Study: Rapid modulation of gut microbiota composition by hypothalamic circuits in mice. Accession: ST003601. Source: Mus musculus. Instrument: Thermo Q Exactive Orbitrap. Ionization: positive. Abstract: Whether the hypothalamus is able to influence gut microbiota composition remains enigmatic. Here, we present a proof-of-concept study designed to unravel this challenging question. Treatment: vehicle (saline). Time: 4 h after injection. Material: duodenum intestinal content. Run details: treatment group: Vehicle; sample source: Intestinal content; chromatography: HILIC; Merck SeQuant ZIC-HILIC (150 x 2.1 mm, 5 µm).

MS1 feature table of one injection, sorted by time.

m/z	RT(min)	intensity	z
371.2396	15.83	6.3e4	-
103.9554	15.83	3.8e4	-
271.1524	15.88	1.4e6	2
388.2547	15.88	2.5e5	-
414.2707	15.88	1.3e5	-
183.9886	15.88	5.8e4	-
492.2419	15.88	5.6e4	-
199.9752	15.88	5.6e4	-
219.1339	15.88	4.6e4	-
377.1958	15.88	4.5e4	-
541.2980	15.94	5.5e5	1
418.2654	15.94	3.2e5	-
192.0748	15.94	7.4e4	-
62.0603	15.99	1.5e6	-
74.0601	15.99	1.5e6	-
260.1966	15.99	9.7e5	-
114.0764	15.99	9.2e4	-
110.0598	15.99	7.6e4	-
114.0788	15.99	7.0e4	-
111.0443	15.99	6.5e4	-
529.3089	15.99	5.0e4	-
416.2609	15.99	4.1e4	-
312.1662	15.99	3.4e4	-
114.1276	15.99	3.3e4	-
259.0857	16.04	6.9e5	-
81.0474	16.04	1.2e5	-
132.1067	16.04	9.3e4	-
174.1238	16.04	5.1e4	-
353.2989	16.04	3.9e4	-
264.1200	16.04	3.5e4	-
192.1083	16.04	3.5e4	-
104.1070	16.10	6.4e5	-
375.2345	16.10	1.9e5	-
114.0740	16.10	1.8e5	-
93.0448	16.10	1.7e5	-
205.1189	16.10	1.5e5	-
131.1179	16.10	1.4e5	-
224.0515	16.10	1.2e5	-
331.2085	16.10	1.1e5	-
294.2173	16.10	9.9e4	-
